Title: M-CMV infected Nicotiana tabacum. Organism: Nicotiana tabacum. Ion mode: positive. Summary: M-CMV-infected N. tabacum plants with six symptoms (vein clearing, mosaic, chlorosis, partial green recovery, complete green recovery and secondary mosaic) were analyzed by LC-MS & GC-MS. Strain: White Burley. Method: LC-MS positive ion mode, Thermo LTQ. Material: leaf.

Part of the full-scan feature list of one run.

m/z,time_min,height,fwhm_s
175.1,2.82,3.2e4,2
295.1,2.82,2.7e4,4
309.3,2.82,2.6e4,4
236.0,2.82,2.0e4,9
310.2,2.82,1.2e4,7
375.4,2.82,1.1e4,5
369.8,2.83,4.6e4,3
174.1,2.83,3.5e4,4
271.1,2.83,2.6e4,3
496.5,2.83,2.0e4,2
363.4,2.83,1.6e4,5
497.5,2.83,1.4e4,3
375.2,2.83,1.2e4,3
312.1,2.84,5.4e4,2
370.1,2.84,3.7e4,3
398.2,2.85,2.7e4,2
372.2,2.85,1.7e4,3
311.3,2.85,1.1e4,4
252.1,2.85,5.3e4,2
340.3,2.85,4.6e4,2
339.3,2.85,3.4e4,2
341.3,2.85,1.9e4,2
82.3,2.85,1.5e4,5
420.2,2.86,5.4e4,2
425.4,2.86,2.1e4,2
100.0,2.86,1.9e4,17
298.0,2.86,1.5e4,8
193.1,2.86,1.3e4,10
239.3,2.86,1.3e4,8
328.1,2.86,1.0e4,3
116.0,2.87,5.3e4,26
144.1,2.87,1.6e4,12
292.3,2.87,1.2e4,4
287.0,2.88,3.8e4,11
355.9,2.88,2.5e4,2
361.2,2.88,1.7e4,3
355.1,2.88,1.7e4,2
337.1,2.88,1.3e4,3
233.2,2.88,1.2e4,21
278.5,2.88,4.5e4,2
